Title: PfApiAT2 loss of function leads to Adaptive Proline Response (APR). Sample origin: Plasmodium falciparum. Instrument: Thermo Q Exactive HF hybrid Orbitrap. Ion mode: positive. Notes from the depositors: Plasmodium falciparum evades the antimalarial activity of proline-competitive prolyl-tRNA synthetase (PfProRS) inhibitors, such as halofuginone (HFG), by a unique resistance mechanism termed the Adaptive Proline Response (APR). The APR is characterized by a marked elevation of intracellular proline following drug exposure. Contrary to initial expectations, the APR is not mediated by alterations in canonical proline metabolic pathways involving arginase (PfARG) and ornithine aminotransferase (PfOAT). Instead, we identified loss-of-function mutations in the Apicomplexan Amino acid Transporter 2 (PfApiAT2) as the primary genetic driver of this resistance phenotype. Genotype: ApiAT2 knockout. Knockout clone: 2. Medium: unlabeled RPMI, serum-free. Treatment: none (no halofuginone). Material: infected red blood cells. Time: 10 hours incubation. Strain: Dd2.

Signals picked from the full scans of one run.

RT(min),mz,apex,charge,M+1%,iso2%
0.38,236.070,6.5e5,1,9,-
0.38,77.037,4.0e5,-,-,-
0.38,170.026,3.9e5,-,-,-
0.38,212.074,1.1e6,1,10,9
0.38,130.159,1.1e6,1,12,-
0.38,210.058,4.2e5,1,11,-
0.38,196.169,1.3e6,1,15,-
0.38,75.100,8.0e5,-,-,-
0.38,104.107,7.7e5,1,7,-
0.38,231.116,7.5e5,1,12,-
0.38,101.071,4.3e5,-,-,-
0.42,338.341,3.7e5,1,30,-
0.42,520.509,3.6e5,1,48,-
0.42,630.617,2.8e5,1,47,23
0.42,708.510,2.5e5,1,40,-
0.43,616.175,7.3e5,1,42,-
0.43,760.583,5.8e5,1,44,-
0.43,788.614,3.5e5,1,50,-
0.46,130.159,8.2e5,-,-,-
0.53,163.133,1.2e6,-,-,-
0.53,296.045,1.1e6,-,-,-
0.53,144.982,4.1e5,-,-,-
0.53,100.076,3.8e5,-,-,-
0.53,114.092,3.6e5,-,-,-
0.57,616.175,3.2e5,1,47,-
0.60,130.159,7.5e5,-,-,-
0.60,144.982,4.5e5,-,-,-
0.62,118.065,4.8e5,-,-,-
0.66,114.092,3.6e5,-,-,-
0.70,118.065,5.2e5,-,-,-
0.75,616.175,3.2e5,1,39,-
0.76,118.065,4.9e5,-,-,-
0.76,114.092,3.9e5,-,-,-
0.76,272.969,3.7e5,-,-,-
0.78,118.065,5.2e5,-,-,-
0.81,114.092,3.6e5,-,-,-
0.83,118.065,5.1e5,-,-,-
0.85,163.133,1.1e6,-,-,-
0.85,130.159,7.8e5,-,-,-
0.85,338.341,3.7e5,1,27,-
0.85,114.092,3.9e5,-,-,-
0.90,520.508,2.5e5,1,31,-
0.93,616.175,5.1e5,1,44,9
0.94,250.987,1.1e6,-,-,-
0.94,163.133,1.1e6,-,-,-
0.94,265.003,4.5e5,-,-,-
0.97,118.065,5.2e5,-,-,-
1.00,102.128,4.6e5,-,-,-
1.00,195.088,2.6e5,1,10,-
1.02,130.159,7.2e5,-,-,-
1.02,74.096,2.0e6,-,-,-
1.04,125.090,3.7e5,-,-,-
1.04,83.060,2.7e5,-,-,-
1.05,223.988,4.7e5,-,-,-
1.05,114.092,4.5e5,-,-,-
1.05,158.154,3.8e5,-,-,-
1.06,616.175,4.1e5,1,39,-
1.07,130.159,6.5e5,-,-,-
1.08,185.114,2.7e5,1,8,-
1.17,369.351,8.6e5,-,-,-
1.17,356.066,5.5e5,1,11,6
1.19,130.159,5.9e5,-,-,-
1.19,275.258,4.7e5,1,17,-
1.19,377.196,2.5e5,-,-,-
1.19,616.175,4.5e5,1,45,-
1.19,107.070,2.6e5,-,-,-
1.21,118.065,5.2e5,-,-,-
1.21,114.092,4.2e5,-,-,-
1.24,171.149,5.1e5,-,-,-
1.24,185.115,3.9e5,-,-,-
1.26,364.342,7.0e5,1,25,-
1.26,319.284,5.5e5,1,21,-
1.26,421.223,4.5e5,1,19,-
1.26,118.065,4.5e5,-,-,-
1.26,336.310,6.7e5,1,22,-
1.26,416.267,3.8e5,1,21,-
1.28,74.096,1.3e6,-,-,-
1.29,100.076,4.8e5,-,-,-
1.30,130.159,6.9e5,-,-,-
1.30,118.065,5.1e5,-,-,-
1.30,166.097,2.4e5,-,-,-
1.31,230.140,4.3e5,-,-,-
1.33,616.175,4.6e5,1,45,-
1.33,146.081,3.2e5,-,-,-
1.34,164.092,3.5e5,-,-,-
1.35,460.293,4.8e5,-,-,-
1.35,408.368,4.2e5,1,28,-
1.35,465.249,3.4e5,1,20,-
1.35,380.336,4.5e5,1,22,-
1.36,265.003,1.3e6,1,3,-
1.41,118.065,4.6e5,-,-,-
1.44,114.092,3.7e5,-,-,-
1.45,118.065,4.8e5,-,-,-
1.45,272.969,3.2e5,-,-,-
1.46,616.175,6.7e5,1,38,9
1.47,424.363,7.2e5,1,25,3
1.47,504.320,3.9e5,1,28,-
1.47,452.394,3.3e5,1,29,-
1.47,429.318,4.1e5,1,21,-
1.54,97.197,2.5e5,-,-,-
1.54,74.096,6.2e5,-,-,-
1.56,97.197,3.2e5,-,-,-
1.56,97.421,3.2e5,-,-,-
1.56,100.088,2.9e5,-,-,-
1.56,99.864,2.4e5,-,-,-
1.56,185.114,2.7e5,-,-,-
1.59,794.684,5.9e5,1,45,26
1.60,293.211,1.1e6,-,-,-
1.60,295.226,9.8e5,-,-,-
1.60,766.653,8.0e5,1,61,-
1.60,792.670,6.0e5,1,50,-
1.60,311.221,5.6e5,1,22,-
1.60,277.216,5.2e5,1,19,-
1.60,696.591,4.6e5,1,51,-
1.60,752.638,2.4e5,1,42,-
1.60,214.086,3.3e5,-,-,-
1.60,680.580,2.8e5,1,68,-
1.61,740.639,3.5e5,-,-,-
1.61,678.564,2.6e5,-,-,-
1.62,693.542,5.0e5,1,44,-
1.62,684.201,2.5e5,1,68,-
1.63,664.586,2.0e6,1,44,-
1.63,684.554,1.9e6,1,46,-
1.63,667.527,6.7e5,1,37,-
1.63,623.561,4.8e5,-,-,-
1.63,666.601,4.4e5,1,41,-
1.63,71.175,3.8e5,-,-,-
1.63,610.183,3.7e5,-,-,-
1.63,683.543,3.3e5,-,-,-
1.63,672.562,2.5e5,-,-,-
1.63,645.542,1.6e6,1,55,-
1.63,671.560,3.5e5,-,-,-
1.63,387.289,3.3e5,1,27,-
1.63,621.545,1.0e6,1,49,-
1.63,70.951,9.9e5,-,-,-
1.63,73.716,9.0e5,-,-,-
1.63,575.503,7.9e5,-,-,-
1.63,626.571,7.8e5,-,-,-
1.63,665.510,7.3e5,1,46,-
1.63,642.514,7.2e5,-,-,-
1.63,669.544,6.4e5,1,40,-
1.63,73.394,4.6e5,-,-,-
1.63,698.607,4.4e5,1,56,-
1.63,710.570,3.8e5,1,54,-
1.63,648.556,3.8e5,1,41,-
1.63,73.827,3.6e5,-,-,-
1.63,71.063,3.5e5,-,-,-
1.63,708.509,3.5e5,1,55,20
1.63,652.586,3.3e5,1,46,-
1.63,363.289,3.3e5,-,-,-
1.63,70.950,2.9e5,-,-,-
1.63,674.570,2.8e5,-,-,-
1.63,73.618,2.8e5,-,-,-
1.63,73.714,2.7e5,-,-,-
1.63,285.221,2.7e5,-,-,-
1.63,611.184,2.4e5,1,54,24
1.64,680.478,2.1e6,1,48,-
1.64,601.519,1.5e6,1,43,-
1.64,619.529,1.2e6,-,-,-
1.64,656.524,1.0e6,-,-,-
1.64,639.496,8.0e5,-,-,-
1.64,624.556,7.8e5,-,-,-
1.64,595.529,6.9e5,1,46,-
1.64,70.727,6.7e5,-,-,-
1.64,263.237,5.5e5,-,-,-
1.64,70.503,4.1e5,-,-,-
1.64,691.527,3.6e5,1,42,-
1.64,679.566,2.7e5,-,-,-
1.64,655.569,2.5e5,-,-,-
1.64,591.534,2.5e5,-,-,-
1.64,70.839,2.4e5,-,-,-
1.64,287.236,3.6e5,-,-,-
1.64,650.570,3.2e5,1,39,-
1.65,641.512,1.9e6,-,-,-
1.65,608.524,1.8e6,1,38,-
1.65,618.515,1.0e6,-,-,-
1.65,620.532,7.0e5,-,-,-
1.65,584.524,6.8e5,1,44,-
1.65,338.276,6.7e5,-,-,-
1.65,682.539,6.2e5,-,-,-
1.65,361.273,5.7e5,-,-,-
1.65,598.540,3.9e5,1,45,-
1.65,606.510,3.4e5,1,37,-
1.65,625.558,3.2e5,-,-,-
1.65,325.273,2.6e5,-,-,-
1.65,677.550,2.6e5,-,-,-
1.65,593.514,2.4e5,1,42,-
1.66,615.496,1.6e6,1,43,-
1.66,335.257,5.6e5,-,-,-
1.66,657.528,5.2e5,-,-,-
1.66,591.498,4.8e5,1,57,-
1.66,496.421,4.3e5,1,24,-
1.66,627.535,4.2e5,-,-,-
1.66,536.165,4.1e5,1,47,35
1.66,285.242,4.1e5,-,-,-
1.66,576.506,3.8e5,-,-,-
1.66,652.551,3.7e5,-,-,-
1.66,599.503,3.6e5,1,38,-
1.66,627.574,3.0e5,-,-,-
1.66,359.257,2.8e5,-,-,-
1.66,582.509,2.6e5,1,45,-
1.66,628.549,2.5e5,-,-,-
1.66,654.566,4.3e5,-,-,-
1.66,626.536,3.9e5,-,-,-
1.66,625.518,3.5e5,-,-,-
1.66,630.509,3.5e5,1,29,-
1.66,676.549,2.6e5,-,-,-
1.67,634.648,4.2e5,1,60,-
1.67,613.481,3.6e5,1,52,-
1.67,712.585,3.4e5,1,33,-
1.67,468.389,1.3e6,1,28,-
1.67,70.810,7.7e5,-,-,-
1.67,72.702,6.4e5,-,-,-
1.67,575.283,5.0e5,1,33,-
1.67,614.440,3.9e5,1,48,-
1.67,548.346,3.3e5,-,-,-
1.68,473.344,5.8e5,-,-,-
1.69,419.315,2.0e6,1,27,5
1.69,518.338,3.5e5,1,35,-
1.70,420.276,6.4e5,-,-,-
1.70,462.324,9.7e5,-,-,-
1.70,249.184,4.5e5,-,-,-
1.70,560.385,3.0e5,1,57,-
1.71,431.234,1.5e6,1,28,-
1.71,545.350,1.3e6,-,-,-
1.71,371.315,5.6e5,-,-,-
1.71,263.046,3.7e5,-,-,-
1.71,546.346,3.4e5,1,39,-
1.71,698.367,3.4e5,-,-,-
1.71,393.205,2.7e5,-,-,-
1.71,554.441,2.6e5,-,-,-
1.71,525.253,2.6e5,-,-,-
1.71,126.079,2.5e5,-,-,-
1.72,403.232,1.5e6,1,25,-
1.72,377.228,5.7e5,-,-,-
1.72,329.159,5.1e5,-,-,-
1.72,420.332,3.4e5,1,28,-
1.72,172.115,1.6e6,1,9,-
1.72,544.421,1.3e6,-,-,-
1.72,546.437,1.1e6,-,-,-
1.72,379.237,7.2e5,-,-,-
1.72,556.457,5.7e5,1,37,-
1.72,511.399,4.1e5,-,-,-
1.72,353.120,3.5e5,-,-,-
1.73,259.154,2.5e5,-,-,-
1.74,279.159,1.0e6,1,17,-
1.74,227.128,8.7e5,1,15,-
1.74,361.221,8.2e5,-,-,-
1.74,484.254,5.9e5,1,31,-
1.74,549.376,5.6e5,-,-,-
1.74,547.439,4.2e5,1,27,-
1.74,509.384,3.7e5,-,-,-
1.74,345.256,2.7e5,-,-,-
1.74,365.222,1.1e6,1,28,-
1.74,205.086,7.2e5,-,-,-
1.74,492.323,2.9e5,-,-,-
1.75,313.143,3.0e5,-,-,-
1.75,518.405,1.7e6,-,-,-
1.75,475.297,6.2e5,1,32,-
1.75,483.367,5.6e5,1,31,-
1.75,251.046,4.8e5,-,-,-
1.75,343.153,4.6e5,1,25,-
1.75,545.424,4.2e5,-,-,-
1.75,521.419,2.9e5,-,-,-
1.75,281.247,2.4e5,-,-,-
1.76,116.053,1.1e6,-,-,-
1.76,542.406,2.9e5,-,-,-
1.76,297.058,2.6e5,-,-,-
1.77,495.404,1.6e6,1,37,-
1.77,245.138,9.7e5,-,-,-
1.77,299.258,5.0e5,-,-,-
1.77,542.441,3.1e5,-,-,-
1.77,565.407,3.0e5,1,45,-
1.77,560.451,2.7e5,1,55,-
1.77,493.388,1.9e6,1,32,-
1.77,551.392,5.7e5,1,35,73
1.77,539.392,5.5e5,1,31,-
1.77,149.059,4.5e5,-,-,-
1.77,479.373,4.0e5,1,30,-
1.77,567.423,3.0e5,1,47,-
1.77,358.201,2.8e5,-,-,-
1.77,534.437,2.7e5,1,47,-
1.77,269.247,2.7e5,-,-,-
1.77,484.399,2.6e5,-,-,-
1.78,531.408,1.8e6,1,31,-
1.78,535.397,1.3e6,1,37,-
1.78,463.378,1.2e6,1,32,-
1.78,523.360,9.3e5,1,32,-
1.78,514.410,8.6e5,-,-,-
1.78,453.357,6.4e5,1,31,-
1.78,519.408,5.5e5,-,-,-
1.78,500.394,5.0e5,1,27,-
1.78,297.242,3.8e5,-,-,-
1.78,491.373,3.7e5,-,-,-
1.78,323.175,3.6e5,-,-,-
1.78,531.366,2.8e5,-,-,-
1.78,533.381,1.4e6,1,32,-
1.78,526.410,7.2e5,1,35,-
1.78,493.350,5.5e5,1,33,-
1.78,455.336,2.4e5,-,-,-
1.79,516.426,1.5e6,1,30,-
1.79,488.394,1.4e6,1,31,-
1.79,474.378,1.1e6,1,30,-
1.79,597.252,9.0e5,1,32,-
1.79,431.094,7.9e5,1,28,-
1.79,595.529,7.6e5,-,-,-
1.79,626.570,6.2e5,1,44,-
1.79,601.518,5.8e5,-,-,-
1.79,215.127,5.5e5,-,-,-
1.79,479.334,4.9e5,-,-,-
1.79,279.231,3.7e5,-,-,-
1.79,619.308,3.6e5,-,-,-
1.79,490.374,3.3e5,-,-,-
1.79,591.534,2.9e5,-,-,-
1.79,589.481,2.6e5,-,-,-
1.79,337.273,2.0e6,-,-,-
1.79,481.388,9.2e5,1,39,-
1.79,608.525,9.1e5,1,35,-
1.79,604.537,8.6e5,-,-,-
1.79,439.341,7.5e5,1,36,-
1.79,483.404,6.6e5,-,-,-
1.79,521.381,6.6e5,1,32,-
1.79,517.371,6.4e5,-,-,-
1.79,200.972,6.4e5,-,-,-
1.79,285.242,6.2e5,1,23,-
1.79,518.442,6.1e5,1,42,-
1.79,592.297,6.0e5,1,27,-
1.79,311.258,5.5e5,-,-,-
1.79,512.416,5.4e5,1,42,-
1.79,664.586,5.0e5,-,-,-
1.79,327.289,5.0e5,-,-,-
1.79,109.101,5.0e5,-,-,-
1.79,594.160,4.9e5,-,-,-
1.79,624.556,4.5e5,-,-,-
1.79,445.367,4.2e5,1,39,-
1.79,602.522,3.7e5,-,-,-
1.79,460.363,3.5e5,1,35,-
1.79,519.365,3.4e5,-,-,-
1.79,70.951,3.4e5,-,-,-
1.79,81.070,3.3e5,-,-,-
1.79,133.101,3.2e5,-,-,-
1.79,515.413,3.1e5,-,-,-
1.79,325.273,2.7e5,-,-,-
1.79,454.264,2.6e5,-,-,-
1.79,245.226,2.6e5,-,-,-
1.80,619.529,6.2e5,-,-,-
1.80,219.210,4.2e5,-,-,-
1.80,397.382,3.9e5,-,-,-
1.80,523.397,3.6e5,1,54,-
1.81,338.276,4.3e5,-,-,-
1.81,370.344,3.5e5,-,-,-
1.81,205.195,3.2e5,-,-,-
1.81,596.535,3.2e5,-,-,-
1.81,189.164,3.1e5,-,-,-
1.81,501.415,3.0e5,-,-,-
1.81,549.488,2.6e5,-,-,-
1.81,578.522,1.3e6,1,18,-
1.81,455.373,1.0e6,1,32,-
1.81,161.132,9.9e5,-,-,-
1.81,135.117,6.9e5,-,-,-
1.81,243.210,6.9e5,-,-,-
1.81,147.117,6.9e5,-,-,-
1.81,175.148,6.3e5,-,-,-
1.81,621.544,6.0e5,1,49,-
1.81,149.132,5.0e5,-,-,-
1.81,598.540,4.8e5,-,-,-
1.81,383.366,4.7e5,-,-,-
1.81,569.315,4.5e5,1,42,-
1.81,203.179,4.4e5,-,-,-
1.81,257.226,3.8e5,-,-,-
1.81,365.320,3.5e5,-,-,-
1.81,92.336,3.5e5,-,-,-
1.81,499.399,3.4e5,-,-,-
1.81,81.070,3.4e5,-,-,-
1.81,233.226,3.1e5,-,-,-
1.82,605.550,1.8e6,1,42,-
1.82,645.542,1.7e6,1,42,7
1.82,265.003,1.6e6,-,-,-
1.82,399.325,1.3e6,1,35,-
1.82,584.524,1.2e6,1,36,-
1.82,490.410,9.8e5,-,-,-
1.82,217.143,9.6e5,-,-,-
1.82,453.260,8.4e5,-,-,-
1.82,182.962,8.4e5,-,-,-
1.82,448.305,7.9e5,-,-,-
1.82,575.503,6.4e5,1,37,-
1.82,495.366,6.4e5,1,31,-
1.82,272.969,6.1e5,-,-,-
1.82,661.155,5.9e5,1,36,-
1.82,473.383,5.0e5,-,-,-
1.82,70.951,4.1e5,-,-,-
1.82,623.561,4.0e5,-,-,-
1.82,502.243,3.9e5,-,-,-
1.82,642.514,3.8e5,-,-,-
1.82,309.206,3.7e5,-,-,-
1.82,620.532,3.5e5,-,-,-
1.82,217.195,3.3e5,-,-,-
1.82,361.273,3.2e5,-,-,-
1.82,425.326,3.2e5,-,-,-
1.82,472.363,3.1e5,-,-,-
